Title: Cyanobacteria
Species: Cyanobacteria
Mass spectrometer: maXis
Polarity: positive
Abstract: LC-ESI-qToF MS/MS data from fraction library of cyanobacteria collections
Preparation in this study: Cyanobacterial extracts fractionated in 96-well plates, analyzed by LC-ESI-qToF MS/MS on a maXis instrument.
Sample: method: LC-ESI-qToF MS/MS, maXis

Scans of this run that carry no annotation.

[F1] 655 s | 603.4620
173.0819 | 0.17; 226.9478 | 0.12; 302.2979 | 0.13; 362.9497 | 0.14; 469.9372 | 0.13; 525.2914 | 0.16; 587.4332 | 0.13; 600.3447 | 0.14; 600.4800 | 0.13; 603.4598 | 1.00

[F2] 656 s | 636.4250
129.9877 | 0.16; 171.0726 | 0.14; 226.9492 | 0.35; 327.7221 | 0.13; 362.9267 | 0.34; 430.9088 | 0.29; 633.4473 | 0.16; 633.5275 | 0.16; 634.4059 | 0.28; 636.4229 | 1.00

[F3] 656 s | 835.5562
226.9499 | 0.07; 430.9321 | 0.04; 523.2852 | 0.04; 702.8722 | 0.06; 765.5063 | 0.05; 767.5308 | 0.05; 769.5423 | 0.05; 833.5699 | 0.09; 833.6613 | 0.03; 835.5535 | 1.00

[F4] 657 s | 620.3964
361.1738 | 0.08; 394.2072 | 0.08; 516.3666 | 0.08; 577.3780 | 0.08; 617.4146 | 0.09; 617.4500 | 0.10; 617.4802 | 0.09; 618.4813 | 0.12; 618.5842 | 0.11; 620.3932 | 1.00

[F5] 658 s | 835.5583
170.9499 | 0.05; 226.9476 | 0.10; 245.1508 | 0.05; 495.2971 | 0.07; 579.3114 | 0.08; 634.8755 | 0.08; 702.8756 | 0.09; 771.5199 | 0.06; 833.5800 | 0.12; 835.5544 | 1.00

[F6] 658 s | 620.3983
142.9382 | 0.12; 380.1764 | 0.13; 394.2054 | 0.09; 438.3558 | 0.09; 451.2120 | 0.09; 510.5521 | 0.09; 616.4487 | 0.09; 617.3536 | 0.13; 617.4446 | 0.20; 620.3915 | 1.00

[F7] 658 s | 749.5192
430.9189 | 0.12; 493.2713 | 0.13; 494.2898 | 0.13; 495.2923 | 0.20; 580.4880 | 0.11; 709.3866 | 0.18; 711.3762 | 0.12; 746.8577 | 0.25; 747.4957 | 1.00; 747.6121 | 0.11

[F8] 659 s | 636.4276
158.9636 | 0.09; 226.9510 | 0.23; 362.9246 | 0.11; 396.2073 | 0.16; 430.9168 | 0.15; 438.2243 | 0.07; 439.2337 | 0.09; 634.4077 | 0.10; 634.4724 | 0.07; 636.4227 | 1.00

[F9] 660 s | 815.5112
226.9523 | 0.21; 534.2621 | 0.28; 535.2672 | 0.55; 682.4278 | 0.17; 747.5028 | 0.39; 748.4947 | 0.39; 749.5069 | 0.21; 750.5140 | 0.16; 813.5690 | 0.72; 815.5179 | 1.00

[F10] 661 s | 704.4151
226.9498 | 0.19; 271.0717 | 0.17; 362.9211 | 0.26; 430.9143 | 0.41; 431.9243 | 0.23; 438.2340 | 0.17; 636.4254 | 1.00; 637.4274 | 0.42; 701.4051 | 0.30; 704.4158 | 0.55

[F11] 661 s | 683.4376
117.0912 | 0.11; 176.1442 | 0.10; 383.1485 | 0.10; 450.2206 | 0.10; 603.5743 | 0.10; 619.7829 | 0.13; 679.4680 | 0.10; 680.4559 | 0.13; 681.4434 | 0.12; 683.4348 | 1.00

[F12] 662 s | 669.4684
232.9134 | 0.02; 362.9272 | 0.03; 430.9179 | 0.07; 537.4587 | 0.03; 666.3820 | 0.02; 666.4341 | 0.02; 666.9882 | 0.05; 667.4072 | 0.06; 667.4892 | 0.06; 669.4651 | 1.00

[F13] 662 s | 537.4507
133.9842 | 0.07; 142.9379 | 0.13; 265.9686 | 0.10; 283.2250 | 0.10; 330.8530 | 0.07; 384.3798 | 0.08; 453.7913 | 0.08; 535.3187 | 0.18; 535.3948 | 0.12; 537.4487 | 1.00

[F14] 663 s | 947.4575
158.9637 | 0.10; 226.9493 | 0.27; 232.2350 | 0.08; 464.3276 | 0.09; 636.4244 | 0.10; 747.5054 | 0.10; 812.4263 | 0.08; 924.0798 | 0.08; 944.3605 | 0.09; 947.4512 | 1.00

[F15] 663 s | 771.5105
226.9483 | 0.51; 294.9344 | 0.39; 430.9167 | 0.32; 498.9020 | 0.30; 634.8698 | 0.46; 635.3938 | 0.31; 636.4246 | 1.00; 637.4178 | 0.37; 767.5038 | 0.36; 769.5360 | 0.82

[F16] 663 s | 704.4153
226.9499 | 0.37; 430.9112 | 0.28; 498.8936 | 0.23; 636.4260 | 1.00; 637.4247 | 0.24; 638.4210 | 0.17; 669.4737 | 0.19; 669.9669 | 0.28; 701.4027 | 0.16; 704.4137 | 0.35

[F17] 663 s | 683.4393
499.2211 | 0.09; 597.3406 | 0.09; 613.3442 | 0.12; 663.4735 | 0.10; 666.5323 | 0.09; 680.4426 | 0.14; 680.5018 | 0.12; 681.4442 | 0.18; 681.5204 | 0.11; 683.4315 | 1.00

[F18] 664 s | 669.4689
301.2124 | 0.01; 362.9176 | 0.02; 411.3944 | 0.01; 537.4521 | 0.04; 666.9236 | 0.01; 666.9843 | 0.06; 667.0824 | 0.02; 667.4062 | 0.03; 667.4940 | 0.03; 669.4666 | 1.00

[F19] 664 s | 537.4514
125.1082 | 0.04; 213.1253 | 0.05; 259.2241 | 0.05; 261.1470 | 0.04; 318.7932 | 0.06; 325.3270 | 0.05; 340.3546 | 0.04; 534.8360 | 0.04; 535.4096 | 0.05; 537.4500 | 1.00

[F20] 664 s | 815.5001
469.2782 | 0.14; 519.2932 | 0.05; 535.2670 | 0.06; 747.5021 | 1.00; 748.5034 | 0.47; 749.5096 | 0.13; 769.4839 | 0.08; 770.4871 | 0.04; 813.5623 | 0.14; 815.5117 | 0.21

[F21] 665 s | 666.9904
243.1798 | 0.28; 274.0681 | 0.27; 301.7238 | 0.28; 352.2353 | 0.30; 663.4833 | 0.37; 663.6793 | 0.32; 664.9664 | 0.27; 665.3647 | 0.31; 665.4423 | 0.31; 666.9942 | 1.00

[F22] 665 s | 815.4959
469.2777 | 0.15; 470.2801 | 0.06; 519.2940 | 0.09; 535.2708 | 0.09; 747.5035 | 1.00; 748.5040 | 0.51; 749.5112 | 0.16; 769.4833 | 0.04; 813.5681 | 0.10

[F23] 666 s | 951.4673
469.2843 | 0.08; 725.5068 | 0.09; 747.5027 | 1.00; 748.5069 | 0.49; 749.5135 | 0.13; 769.4843 | 0.12; 905.4681 | 0.08; 906.4553 | 0.14; 907.4559 | 0.15; 948.6144 | 0.07

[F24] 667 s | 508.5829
172.1104 | 0.08; 236.2408 | 0.06; 272.3078 | 0.06; 329.9954 | 0.09; 441.3016 | 0.11; 442.3061 | 0.07; 460.4543 | 0.06; 469.3193 | 0.06; 506.4708 | 0.06; 508.5780 | 1.00

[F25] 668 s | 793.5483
164.9203 | 0.10; 365.2277 | 0.08; 497.3118 | 0.11; 525.3168 | 0.10; 537.3022 | 0.09; 789.5551 | 0.11; 790.5510 | 0.12; 790.6190 | 0.09; 791.5314 | 0.15; 793.5460 | 1.00

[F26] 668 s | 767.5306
226.9487 | 0.03; 430.9095 | 0.06; 497.3046 | 0.09; 498.3212 | 0.05; 498.8982 | 0.04; 511.2924 | 0.07; 635.4098 | 0.03; 702.3945 | 0.04; 765.5078 | 0.06; 767.5253 | 1.00

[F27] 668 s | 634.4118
362.9228 | 0.09; 394.1987 | 0.12; 395.2058 | 0.05; 430.9156 | 0.13; 438.2221 | 0.05; 569.4527 | 0.18; 570.4518 | 0.06; 632.3884 | 0.09; 632.4609 | 0.05; 634.4088 | 1.00

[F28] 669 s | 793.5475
141.1688 | 0.13; 305.1555 | 0.12; 313.2711 | 0.15; 419.2513 | 0.13; 455.3161 | 0.13; 497.3082 | 0.31; 789.5496 | 0.21; 790.5658 | 0.30; 791.5571 | 0.12; 793.5408 | 1.00

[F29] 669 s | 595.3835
156.0836 | 0.12; 225.0546 | 0.12; 362.9181 | 0.14; 442.2139 | 0.13; 497.2782 | 1.00; 498.2806 | 0.39; 526.3112 | 0.17; 561.4429 | 0.14; 593.5176 | 0.12; 595.3799 | 0.62

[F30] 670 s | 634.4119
226.9509 | 0.09; 362.9261 | 0.17; 394.2024 | 0.24; 406.1785 | 0.08; 430.9182 | 0.12; 569.3143 | 0.13; 569.4573 | 0.34; 570.4520 | 0.07; 631.5089 | 0.08; 634.4081 | 1.00

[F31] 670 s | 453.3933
151.1213 | 0.03; 187.0398 | 0.02; 231.0874 | 0.02; 287.1396 | 0.03; 311.9664 | 0.02; 320.8556 | 0.02; 424.4888 | 0.03; 451.2238 | 0.08; 451.3535 | 0.03; 453.3919 | 1.00

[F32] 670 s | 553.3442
254.2845 | 0.13; 441.2198 | 0.26; 480.4933 | 0.10; 497.2799 | 1.00; 498.2807 | 0.43; 499.3026 | 0.12; 550.6349 | 0.16; 551.3562 | 0.70; 551.4173 | 0.09; 553.3412 | 0.14

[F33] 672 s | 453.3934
175.1211 | 0.07; 181.1213 | 0.06; 199.0986 | 0.08; 334.1057 | 0.07; 365.2292 | 0.07; 391.2478 | 0.08; 433.2436 | 0.06; 435.4793 | 0.08; 437.3669 | 0.08; 453.3923 | 1.00

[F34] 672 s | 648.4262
100.0818 | 0.10; 142.9379 | 0.11; 144.9413 | 0.12; 174.9395 | 0.10; 221.1524 | 0.10; 424.2025 | 0.12; 436.2144 | 0.12; 605.2732 | 0.10; 646.4084 | 0.36; 648.4263 | 1.00

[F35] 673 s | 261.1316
120.0758 | 0.02; 138.1028 | 0.03; 141.0490 | 0.02; 188.9793 | 0.02; 189.0654 | 0.02; 213.8036 | 0.02; 259.0779 | 0.02; 259.1095 | 0.02; 259.1560 | 0.02; 261.1313 | 1.00

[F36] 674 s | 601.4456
226.9568 | 0.10; 291.1925 | 0.12; 293.2064 | 0.08; 311.2631 | 0.08; 312.2638 | 0.10; 598.4554 | 0.07; 599.3198 | 0.08; 599.4774 | 0.07; 599.5264 | 0.08; 601.4460 | 1.00

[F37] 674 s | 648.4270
232.9189 | 0.08; 406.2047 | 0.08; 425.2092 | 0.08; 436.2133 | 0.12; 581.4598 | 0.08; 589.4022 | 0.08; 614.4006 | 0.08; 646.4117 | 0.24; 646.5139 | 0.10; 648.4257 | 1.00

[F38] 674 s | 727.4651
112.1232 | 0.10; 252.8867 | 0.15; 592.4864 | 0.12; 646.3672 | 0.14; 686.4352 | 0.12; 707.5707 | 0.11; 723.5062 | 0.12; 725.4586 | 0.13; 725.6153 | 0.16; 727.4658 | 1.00

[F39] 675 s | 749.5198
421.2604 | 0.01; 469.2743 | 0.02; 493.2766 | 0.01; 495.2898 | 0.04; 496.2897 | 0.02; 683.4363 | 0.01; 746.4888 | 0.01; 746.8463 | 0.01; 747.4999 | 0.24; 749.5186 | 1.00

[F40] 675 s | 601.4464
226.9532 | 0.06; 291.1929 | 0.30; 292.1875 | 0.08; 293.1959 | 0.07; 311.2646 | 0.08; 332.2246 | 0.07; 586.4376 | 0.07; 598.4319 | 0.06; 599.4694 | 0.07; 601.4449 | 1.00

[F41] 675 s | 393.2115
95.0631 | 0.07; 158.9656 | 0.08; 158.9842 | 0.10; 191.9079 | 0.07; 202.0155 | 0.10; 226.9492 | 0.11; 377.3043 | 0.07; 390.2571 | 0.12; 391.0781 | 0.08; 393.2083 | 1.00

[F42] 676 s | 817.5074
535.2604 | 0.22; 536.2734 | 0.21; 747.5087 | 0.46; 748.5090 | 0.23; 749.5171 | 1.00; 750.5140 | 0.72; 751.5161 | 0.23; 814.5714 | 0.38; 815.5160 | 0.52; 817.5154 | 0.20

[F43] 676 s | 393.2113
149.0242 | 0.13; 190.9711 | 0.07; 378.7154 | 0.06; 385.2345 | 0.07; 391.1966 | 0.06; 391.2753 | 0.07; 393.2074 | 1.00

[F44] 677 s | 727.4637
171.0593 | 0.13; 186.1177 | 0.13; 296.2995 | 0.12; 462.3438 | 0.13; 576.2583 | 0.12; 592.8201 | 0.15; 723.5554 | 0.39; 724.5607 | 0.18; 725.5271 | 0.14; 727.4578 | 1.00

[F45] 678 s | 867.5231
439.5027 | 0.07; 519.2933 | 0.08; 521.3109 | 0.16; 735.4974 | 0.16; 795.5375 | 0.08; 799.5281 | 1.00; 800.5352 | 0.48; 801.5210 | 0.12; 821.5135 | 0.07; 865.6004 | 0.18

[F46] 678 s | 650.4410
177.0482 | 0.12; 394.1938 | 0.16; 396.2157 | 0.15; 418.1980 | 0.14; 438.2229 | 0.13; 646.4024 | 0.12; 647.4171 | 0.21; 648.4240 | 1.00; 648.5595 | 0.13; 650.4409 | 0.92

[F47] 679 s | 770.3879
251.1357 | 0.33; 311.2549 | 0.45; 495.2923 | 0.47; 634.4075 | 1.00; 635.4116 | 0.60; 702.3917 | 0.38; 767.5419 | 0.38; 768.5305 | 0.42; 768.5672 | 0.68; 770.3788 | 0.38

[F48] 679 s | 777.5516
226.9537 | 0.10; 527.2590 | 0.13; 616.4890 | 0.07; 759.5314 | 0.06; 774.5199 | 0.17; 774.6398 | 0.06; 774.8752 | 0.16; 775.5175 | 0.15; 775.8730 | 0.08; 777.5479 | 1.00

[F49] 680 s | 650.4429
125.9364 | 0.15; 209.1200 | 0.10; 310.3193 | 0.10; 396.2176 | 0.26; 438.2261 | 0.15; 632.4207 | 0.10; 647.4180 | 0.14; 647.9149 | 0.11; 648.4260 | 0.83; 650.4409 | 1.00

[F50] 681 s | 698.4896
121.1047 | 0.06; 226.9482 | 0.10; 362.9228 | 0.05; 430.9214 | 0.09; 566.8788 | 0.09; 616.4073 | 0.05; 634.4118 | 0.21; 635.4156 | 0.07; 680.4154 | 0.05; 698.4852 | 1.00

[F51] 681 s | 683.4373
272.1897 | 0.10; 309.1354 | 0.10; 587.4154 | 0.12; 605.4203 | 0.10; 618.4120 | 0.11; 619.4202 | 0.10; 680.4503 | 0.38; 681.4484 | 0.10; 681.5836 | 0.14; 683.4292 | 1.00

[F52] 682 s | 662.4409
130.8786 | 0.10; 249.1624 | 0.10; 394.2005 | 0.13; 418.1985 | 0.13; 436.2102 | 0.22; 624.3933 | 0.10; 659.3204 | 0.15; 660.4152 | 0.15; 660.5516 | 0.13; 662.4405 | 1.00

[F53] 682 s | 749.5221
351.2531 | 0.01; 421.2581 | 0.01; 709.3813 | 0.01; 746.8396 | 0.01; 747.4333 | 0.01; 747.5063 | 0.02; 747.8511 | 0.01; 749.5192 | 1.00

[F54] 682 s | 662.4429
327.8840 | 0.09; 361.1544 | 0.08; 394.2151 | 0.12; 418.2014 | 0.17; 430.9158 | 0.08; 436.2109 | 0.12; 659.4156 | 0.12; 659.4760 | 0.12; 660.4276 | 0.10; 662.4378 | 1.00

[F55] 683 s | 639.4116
354.1987 | 0.12; 396.2068 | 0.14; 432.9232 | 0.11; 478.3223 | 0.12; 567.3688 | 0.11; 569.3101 | 0.13; 622.4478 | 0.12; 636.4185 | 0.73; 637.4229 | 0.75; 639.4059 | 1.00

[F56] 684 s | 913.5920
226.9549 | 0.18; 497.3042 | 0.21; 659.3651 | 0.22; 685.3571 | 0.13; 773.5075 | 0.21; 774.5213 | 0.31; 909.6093 | 0.14; 909.6667 | 0.13; 911.6264 | 0.15; 913.5865 | 1.00

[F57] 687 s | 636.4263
226.9498 | 0.50; 303.1942 | 0.12; 396.2145 | 0.15; 430.9166 | 0.29; 553.2916 | 0.13; 569.3073 | 0.22; 580.6475 | 0.13; 633.4152 | 0.18; 634.4066 | 1.00; 636.4249 | 0.87

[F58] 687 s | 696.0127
285.2422 | 0.55; 419.2633 | 0.31; 441.2616 | 0.31; 469.2775 | 0.91; 487.3229 | 0.25; 525.2863 | 0.28; 528.6758 | 0.25; 687.4777 | 0.31; 693.4738 | 1.00; 696.0127 | 0.53

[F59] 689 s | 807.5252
226.9498 | 0.13; 495.2922 | 0.10; 496.2863 | 0.16; 498.3522 | 0.10; 535.2664 | 0.10; 553.2902 | 0.14; 646.4258 | 0.08; 803.5457 | 0.08; 805.5528 | 0.23; 807.5225 | 1.00

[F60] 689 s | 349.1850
136.0515 | 0.08; 163.0419 | 0.05; 282.1659 | 0.05; 347.1062 | 0.05; 347.1706 | 0.04; 347.2212 | 0.05; 347.2472 | 0.10; 349.1841 | 1.00

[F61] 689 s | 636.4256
158.9663 | 0.14; 226.9510 | 0.18; 362.9225 | 0.21; 394.1956 | 0.15; 406.1974 | 0.14; 430.9167 | 0.14; 569.3068 | 0.27; 633.3866 | 0.16; 634.4044 | 0.56; 636.4207 | 1.00

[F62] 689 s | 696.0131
115.1094 | 0.43; 177.1648 | 0.31; 247.2839 | 0.33; 289.2403 | 0.31; 359.2164 | 0.36; 469.2700 | 0.50; 692.9890 | 0.35; 693.4542 | 1.00; 693.5580 | 0.42; 694.4687 | 0.41

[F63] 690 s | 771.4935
173.0959 | 0.13; 226.9526 | 0.20; 362.9350 | 0.17; 498.8920 | 0.14; 634.4022 | 0.13; 736.9578 | 0.17; 769.4775 | 0.12; 769.5819 | 0.13; 769.7535 | 0.15; 771.4849 | 1.00

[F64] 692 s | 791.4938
285.2393 | 0.17; 469.2690 | 0.15; 495.2901 | 0.24; 511.2867 | 0.12; 723.5000 | 1.00; 724.5010 | 0.42; 725.5060 | 0.17; 788.5428 | 0.15; 789.5159 | 0.24; 791.4849 | 0.16

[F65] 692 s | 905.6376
159.1194 | 0.10; 226.9536 | 0.10; 362.9283 | 0.17; 430.9129 | 0.11; 623.3742 | 0.11; 636.4258 | 0.12; 702.8637 | 0.11; 837.4703 | 0.11; 903.5615 | 0.22; 905.6298 | 1.00

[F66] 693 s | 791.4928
469.2750 | 0.14; 495.2929 | 0.16; 496.2947 | 0.06; 509.2687 | 0.04; 723.4987 | 1.00; 724.4998 | 0.59; 725.5069 | 0.11; 787.5362 | 0.04; 789.5140 | 0.04

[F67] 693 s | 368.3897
90.9193 | 0.08; 130.1580 | 0.18; 147.1276 | 0.10; 170.1465 | 0.08; 173.2053 | 0.08; 256.2658 | 0.14; 312.3267 | 0.16; 330.2333 | 0.08; 350.2682 | 0.09; 368.3856 | 1.00

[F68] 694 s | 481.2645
128.1535 | 0.08; 148.8465 | 0.09; 184.1027 | 0.07; 189.0996 | 0.10; 412.1614 | 0.08; 429.2402 | 0.09; 433.2533 | 0.10; 441.3001 | 0.17; 479.2881 | 0.09; 481.2585 | 1.00

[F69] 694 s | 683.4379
384.0237 | 0.12; 407.3029 | 0.09; 431.2713 | 0.09; 601.4074 | 0.09; 614.4454 | 0.09; 639.3195 | 0.10; 679.4431 | 0.10; 680.5170 | 0.10; 681.3746 | 0.12; 683.4305 | 1.00

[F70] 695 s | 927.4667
362.9192 | 0.10; 399.1515 | 0.07; 495.2904 | 0.10; 662.5001 | 0.09; 723.3195 | 0.08; 723.5005 | 1.00; 724.5027 | 0.40; 725.5035 | 0.11; 881.4593 | 0.19; 882.4590 | 0.10

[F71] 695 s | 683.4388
271.1499 | 0.07; 305.1592 | 0.08; 460.2839 | 0.09; 463.2477 | 0.07; 510.3372 | 0.07; 594.5277 | 0.07; 613.3477 | 0.07; 618.4203 | 0.19; 681.4124 | 0.15; 683.4344 | 1.00

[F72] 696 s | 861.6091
470.2823 | 0.08; 495.2856 | 0.14; 496.2971 | 0.07; 662.4371 | 0.07; 723.5011 | 1.00; 724.5010 | 0.48; 725.5103 | 0.24; 857.6799 | 0.07; 859.5366 | 0.21; 861.6018 | 0.38

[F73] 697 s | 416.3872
53.0686 | 0.07; 134.1134 | 0.05; 145.9476 | 0.04; 175.0101 | 0.05; 274.8627 | 0.05; 283.9679 | 0.05; 371.1590 | 0.04; 414.2140 | 0.05; 414.2788 | 0.04; 416.3849 | 1.00

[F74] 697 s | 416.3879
149.0219 | 0.04; 152.8385 | 0.06; 184.9630 | 0.05; 345.7599 | 0.04; 349.1787 | 0.07; 389.1629 | 0.05; 398.8930 | 0.05; 416.3831 | 1.00

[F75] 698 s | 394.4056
114.1379 | 0.06; 130.1556 | 0.07; 157.1447 | 0.07; 198.1811 | 0.06; 203.1056 | 0.06; 212.1933 | 0.07; 220.1642 | 0.07; 309.0970 | 0.06; 376.2912 | 0.06; 394.4036 | 1.00

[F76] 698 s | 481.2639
228.2337 | 0.07; 263.1543 | 0.08; 371.1357 | 0.07; 441.2951 | 0.13; 442.2948 | 0.10; 443.3251 | 0.07; 478.3247 | 0.06; 479.2626 | 0.06; 479.2944 | 0.07; 481.2639 | 1.00

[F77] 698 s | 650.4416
175.1443 | 0.10; 354.2361 | 0.11; 438.2234 | 0.15; 440.2337 | 0.09; 561.3595 | 0.11; 593.4266 | 0.09; 647.4337 | 0.11; 647.8998 | 0.11; 648.4196 | 0.09; 650.4402 | 1.00

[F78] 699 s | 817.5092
495.2921 | 0.16; 496.3005 | 0.04; 749.5177 | 1.00; 750.5200 | 0.38; 751.5218 | 0.12; 752.5306 | 0.08; 771.4991 | 0.04; 815.5098 | 0.05; 815.5679 | 0.05

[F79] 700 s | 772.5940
228.0178 | 0.18; 311.2524 | 0.41; 312.2583 | 0.19; 321.1303 | 0.16; 371.3091 | 0.19; 517.2810 | 0.16; 547.4805 | 0.16; 769.6304 | 0.19; 770.5883 | 0.17; 772.5945 | 1.00

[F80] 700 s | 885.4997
136.0868 | 0.05; 193.1921 | 0.06; 301.1782 | 0.07; 495.2894 | 0.22; 496.2933 | 0.08; 749.2308 | 0.06; 749.5150 | 1.00; 750.5219 | 0.52; 751.5239 | 0.16; 882.6955 | 0.06

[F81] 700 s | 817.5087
311.2572 | 0.04; 495.2895 | 0.14; 496.2954 | 0.08; 535.2812 | 0.05; 749.5177 | 1.00; 750.5228 | 0.55; 751.5275 | 0.12; 771.5034 | 0.05; 815.5149 | 0.08; 817.5116 | 0.04

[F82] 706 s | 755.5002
496.2974 | 0.08; 497.3019 | 0.15; 750.5234 | 0.06; 751.5247 | 1.00; 752.5286 | 0.43; 753.5301 | 0.08

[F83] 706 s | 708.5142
439.2025 | 0.22; 495.2656 | 1.00; 496.2687 | 0.33; 551.3270 | 0.47; 552.3302 | 0.16; 607.3859 | 0.19; 608.3868 | 0.08; 663.4544 | 0.60; 664.4550 | 0.25; 708.5085 | 0.50

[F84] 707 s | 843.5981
185.1147 | 0.07; 775.5168 | 0.11; 775.5475 | 0.12; 776.5309 | 0.12; 776.5491 | 0.12; 779.5618 | 0.09; 839.4836 | 0.13; 840.4924 | 0.18; 841.6734 | 0.08; 843.5951 | 1.00

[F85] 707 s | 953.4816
495.2968 | 0.36; 535.2872 | 0.16; 668.4028 | 0.21; 749.5117 | 1.00; 750.5231 | 0.65; 751.5201 | 0.25; 771.4984 | 0.18; 907.4719 | 0.20; 949.6508 | 0.15; 950.6620 | 0.16

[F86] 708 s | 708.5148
439.2001 | 0.29; 495.2657 | 1.00; 496.2684 | 0.33; 551.3257 | 0.42; 552.3322 | 0.20; 607.3901 | 0.16; 663.4528 | 0.73; 664.4558 | 0.31; 665.4595 | 0.13; 708.5099 | 0.68

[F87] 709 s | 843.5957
497.3111 | 0.27; 775.5321 | 1.00; 776.5342 | 0.67; 778.5653 | 0.19; 797.5258 | 0.14; 840.4951 | 0.17; 840.6041 | 0.13; 841.5408 | 0.15; 841.6442 | 0.14; 843.5947 | 0.33

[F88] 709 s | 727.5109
685.4354 | 1.00; 686.4394 | 0.41; 687.4407 | 0.09; 727.5069 | 0.13

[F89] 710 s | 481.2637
227.1857 | 0.11; 242.2804 | 0.08; 243.1144 | 0.08; 280.6972 | 0.08; 296.3410 | 0.10; 363.1467 | 0.10; 478.1962 | 0.11; 479.2413 | 0.08; 479.3110 | 0.10; 481.2587 | 1.00

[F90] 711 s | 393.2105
144.1496 | 0.09; 166.0826 | 0.07; 172.1647 | 0.09; 321.2861 | 0.07; 350.1943 | 0.07; 390.2113 | 0.06; 391.1633 | 0.06; 391.2033 | 0.07; 391.3365 | 0.09; 393.2087 | 1.00

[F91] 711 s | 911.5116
245.0964 | 0.11; 497.3091 | 0.17; 519.2883 | 0.06; 520.2867 | 0.05; 775.5306 | 1.00; 776.5327 | 0.36; 777.5351 | 0.12; 778.5254 | 0.06; 848.5127 | 0.05; 909.6546 | 0.07

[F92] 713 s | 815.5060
495.2892 | 0.27; 589.4806 | 0.24; 590.4841 | 0.19; 749.5165 | 1.00; 750.5175 | 0.49; 751.5330 | 0.35; 752.5361 | 0.20; 813.5540 | 0.21; 813.6547 | 0.19; 815.5067 | 0.69

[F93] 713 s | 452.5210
228.2670 | 0.07; 247.1248 | 0.07; 256.3004 | 0.06; 274.9552 | 0.07; 366.1239 | 0.08; 393.2098 | 0.06; 449.2032 | 0.06; 449.2865 | 0.08; 452.5187 | 1.00

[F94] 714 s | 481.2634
211.0449 | 0.09; 255.2253 | 0.07; 276.9430 | 0.10; 441.2982 | 0.20; 442.2991 | 0.07; 448.2938 | 0.07; 478.5463 | 0.08; 478.7857 | 0.08; 479.4162 | 0.07; 481.2645 | 1.00

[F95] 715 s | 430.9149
109.1048 | 0.11; 158.9657 | 0.21; 167.0441 | 0.15; 226.9528 | 1.00; 362.9234 | 0.13; 385.2013 | 0.12; 429.1797 | 0.27; 429.2417 | 0.13; 429.2688 | 0.15; 429.3206 | 0.37

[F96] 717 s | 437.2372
184.8925 | 0.07; 252.8671 | 0.07; 265.1077 | 0.07; 279.1518 | 0.06; 304.1480 | 0.08; 320.8654 | 0.09; 372.8819 | 0.06; 373.3355 | 0.07; 435.2960 | 0.09; 437.2340 | 1.00

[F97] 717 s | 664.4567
281.1905 | 0.12; 311.2839 | 0.11; 362.9272 | 0.17; 438.2246 | 0.12; 526.2899 | 0.11; 551.3273 | 0.10; 601.4949 | 0.10; 661.4017 | 0.10; 662.4406 | 0.31; 664.4523 | 1.00

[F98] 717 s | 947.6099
379.9325 | 0.07; 383.1287 | 0.10; 557.3204 | 0.08; 576.4924 | 0.07; 674.4437 | 0.07; 693.3807 | 0.08; 749.5176 | 0.14; 777.5145 | 0.10; 890.5774 | 0.08; 947.6006 | 1.00

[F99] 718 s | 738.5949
311.2581 | 0.09; 483.2919 | 0.11; 495.2918 | 0.10; 497.2932 | 0.07; 547.4662 | 0.08; 734.4915 | 0.10; 735.4913 | 0.16; 735.5884 | 0.09; 736.4395 | 0.07; 738.5895 | 1.00

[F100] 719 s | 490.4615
311.2672 | 0.04; 355.2225 | 0.04; 374.1714 | 0.04; 407.7588 | 0.04; 449.4439 | 0.04; 487.2781 | 0.03; 487.4328 | 0.04; 488.1492 | 0.04; 488.3163 | 0.05; 490.4592 | 1.00

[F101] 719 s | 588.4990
107.0850 | 0.12; 122.0974 | 0.12; 245.2170 | 0.11; 263.1289 | 0.14; 290.2031 | 0.12; 296.2956 | 0.12; 585.5045 | 0.12; 586.4709 | 0.12; 586.6401 | 0.11; 588.4930 | 1.00

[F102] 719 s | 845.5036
226.9508 | 0.06; 501.3150 | 0.08; 523.2894 | 0.07; 524.2997 | 0.10; 591.2501 | 0.06; 775.5179 | 0.08; 777.5136 | 1.00; 778.5128 | 0.46; 779.5145 | 0.20; 843.6548 | 0.07

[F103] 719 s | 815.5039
469.3129 | 0.16; 495.2895 | 0.12; 535.3273 | 0.15; 589.4773 | 0.20; 749.5119 | 0.32; 750.5175 | 0.16; 751.5367 | 0.39; 812.4755 | 0.15; 813.5571 | 0.18; 815.5033 | 1.00

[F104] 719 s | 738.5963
481.2776 | 0.24; 483.2940 | 0.65; 484.2969 | 0.46; 495.2888 | 0.55; 496.3026 | 0.29; 497.3082 | 0.18; 498.3022 | 0.21; 719.5038 | 0.21; 735.4808 | 0.27; 738.5993 | 1.00

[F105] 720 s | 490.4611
98.0572 | 0.02; 195.1056 | 0.02; 261.1313 | 0.02; 355.1441 | 0.02; 419.3096 | 0.02; 446.7816 | 0.02; 485.3658 | 0.02; 486.2738 | 0.02; 488.5191 | 0.02; 490.4611 | 1.00

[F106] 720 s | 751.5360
145.0468 | 0.04; 219.2213 | 0.03; 237.2189 | 0.04; 495.2899 | 0.20; 496.2948 | 0.09; 620.4384 | 0.04; 748.5793 | 0.04; 749.5179 | 0.50; 749.8434 | 0.04; 751.5333 | 1.00

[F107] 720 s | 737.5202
226.9470 | 0.09; 299.2599 | 0.07; 430.9161 | 0.09; 483.2961 | 0.13; 495.2925 | 0.26; 600.4945 | 0.11; 733.4369 | 0.08; 735.4831 | 0.10; 735.5005 | 0.08; 737.5158 | 1.00

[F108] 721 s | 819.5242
535.3250 | 0.33; 565.3005 | 0.36; 749.5215 | 0.47; 751.5311 | 0.54; 752.5330 | 0.39; 815.5071 | 0.40; 816.4996 | 0.53; 817.5117 | 0.23; 817.5787 | 0.42; 819.5266 | 1.00

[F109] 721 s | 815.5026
535.3257 | 0.16; 589.4822 | 0.20; 590.4730 | 0.17; 749.5203 | 0.25; 750.5250 | 0.23; 751.5321 | 0.50; 812.4792 | 0.18; 813.4706 | 0.17; 813.5604 | 0.22; 815.5038 | 1.00

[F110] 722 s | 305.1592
235.1404 | 0.05; 301.1256 | 0.05; 303.0997 | 0.05; 303.1329 | 0.10; 305.1577 | 1.00

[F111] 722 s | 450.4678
158.9612 | 0.56; 226.2146 | 0.56; 256.3064 | 0.64; 317.9028 | 0.73; 432.2566 | 0.67; 443.4548 | 0.61; 447.3821 | 0.56; 448.2304 | 0.74; 448.3013 | 0.77; 448.3803 | 1.00

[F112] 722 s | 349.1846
235.1007 | 0.06; 275.3245 | 0.06; 321.9146 | 0.05; 347.1064 | 0.08; 347.1693 | 0.08; 347.2659 | 0.07; 349.1828 | 1.00

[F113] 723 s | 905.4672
581.2313 | 0.33; 583.2476 | 0.27; 591.2502 | 0.28; 624.3754 | 0.21; 837.4758 | 1.00; 838.4775 | 0.54; 839.4926 | 0.28; 902.6076 | 0.22; 903.5681 | 0.65; 905.4626 | 0.92

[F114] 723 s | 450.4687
137.1308 | 0.97; 141.1616 | 0.90; 226.9507 | 0.90; 246.9929 | 0.78; 268.2472 | 0.85; 313.1758 | 0.68; 385.1875 | 0.68; 415.4414 | 0.78; 433.4409 | 0.88; 448.2601 | 1.00

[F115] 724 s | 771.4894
226.9479 | 0.21; 362.9200 | 0.19; 498.8975 | 0.23; 637.4111 | 0.19; 701.4000 | 0.20; 767.5160 | 0.15; 769.4235 | 0.18; 769.5319 | 0.17; 769.5903 | 0.20; 771.4820 | 1.00

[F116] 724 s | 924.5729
537.2209 | 1.00; 538.2249 | 0.24; 539.2311 | 0.15; 613.2404 | 0.43; 614.2386 | 0.25; 645.2584 | 0.53; 651.4133 | 0.17; 922.0057 | 0.40; 923.0109 | 0.21; 924.5647 | 0.55

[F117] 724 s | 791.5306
205.0672 | 0.11; 537.2993 | 0.45; 538.2975 | 0.16; 564.4643 | 0.10; 725.5112 | 0.09; 756.5323 | 0.10; 757.0305 | 0.11; 788.4887 | 0.13; 789.4890 | 0.14; 791.5258 | 1.00

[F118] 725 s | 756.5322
261.1786 | 0.08; 473.3033 | 0.10; 562.4882 | 0.10; 674.4268 | 0.11; 688.4410 | 0.10; 752.5448 | 0.19; 753.5518 | 0.11; 753.6249 | 0.11; 753.6401 | 0.10; 756.5255 | 1.00
